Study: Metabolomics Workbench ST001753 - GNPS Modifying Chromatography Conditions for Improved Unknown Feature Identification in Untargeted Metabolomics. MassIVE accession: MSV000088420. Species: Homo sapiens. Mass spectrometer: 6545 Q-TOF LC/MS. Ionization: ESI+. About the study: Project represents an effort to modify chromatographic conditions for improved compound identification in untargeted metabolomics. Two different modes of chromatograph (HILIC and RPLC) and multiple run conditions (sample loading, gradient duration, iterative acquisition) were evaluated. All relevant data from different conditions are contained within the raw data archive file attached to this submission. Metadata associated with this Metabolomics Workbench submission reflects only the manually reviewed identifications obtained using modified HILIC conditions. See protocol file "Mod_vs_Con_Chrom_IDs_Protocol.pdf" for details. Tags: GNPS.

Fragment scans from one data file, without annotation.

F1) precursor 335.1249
335.1280: 999
45.0339: 262
171.0024: 220
91.0561: 155
175.1099: 147
307.1214: 97
274.7993: 92
294.1177: 67
302.9188: 59
90.9761: 57
196.8777: 43
289.3110: 29

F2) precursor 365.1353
365.1375: 999
252.8935: 131
333.2365: 127
109.0252: 122
176.9848: 122
88.9769: 95
307.2618: 77
333.1949: 70
152.0929: 63
185.0364: 62
90.9789: 51
238.1320: 48
203.0521: 40
251.1419: 38
203.0728: 38
219.8545: 37
333.3012: 23
254.8655: 20
347.1880: 14
85.0350: 6
307.3220: 6

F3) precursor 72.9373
72.9375: 999
55.9351: 850
44.0497: 681
45.0339: 590
44.0138: 241
70.0645: 208
41.0381: 179
43.0181: 160
45.0532: 144
43.0002: 144
71.0686: 138
56.0482: 124

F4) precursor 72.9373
55.9341: 999
72.9365: 938
45.0333: 737
44.0114: 137
44.9977: 99
41.0395: 96
56.0561: 54

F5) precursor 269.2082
64.9768: 999
145.0975: 723
83.9299: 413
241.7800: 403
57.0715: 339
88.0742: 325
59.0478: 214
111.0741: 158
237.2214: 130

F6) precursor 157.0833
96.9367: 999
55.0546: 511
51.9393: 352
94.9428: 318
52.9471: 306
50.9525: 269
58.9421: 261
59.0506: 252
96.9569: 214
70.0138: 134
96.9732: 102
83.9300: 63

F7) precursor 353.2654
80.9471: 999
81.0693: 537
72.0828: 530
203.0501: 430
90.9763: 402
251.7902: 380
217.1030: 362
308.2140: 316
233.8216: 255
309.2643: 233
69.0683: 224
266.1458: 179
57.0681: 161
322.8334: 110

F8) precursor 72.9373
55.9342: 999
45.0339: 969
72.9364: 897
43.0383: 258
44.0484: 179
57.0341: 121
71.0687: 104
43.0185: 90
44.0122: 88
42.0327: 73
41.0379: 59

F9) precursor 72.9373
72.9375: 999
55.9345: 811
45.0338: 661
44.0497: 449
41.0387: 320
43.0192: 316
53.0380: 186
46.0650: 174
44.2689: 78
57.3872: 65

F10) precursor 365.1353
365.1315: 999
64.9758: 149
303.1582: 139
181.0867: 113
113.0955: 104
244.1048: 95
202.0369: 94
158.9609: 80
81.0692: 75
307.2692: 67
321.1741: 57
90.9756: 54
126.0536: 52
243.0934: 35
155.0660: 35
145.0260: 33
316.1430: 28
181.1171: 17
235.8074: 13
181.1435: 8
65.0057: 6

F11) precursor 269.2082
55.0546: 999
237.1503: 477
57.0712: 439
205.0520: 422
254.0904: 419
83.0818: 344
64.9788: 325
269.2065: 309
73.0374: 300
97.0989: 46

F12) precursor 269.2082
207.1728: 999
73.0406: 901
111.1165: 758
226.2477: 662
97.0994: 420
64.9775: 246
117.0686: 225
115.9567: 220
113.0590: 96
79.0614: 57
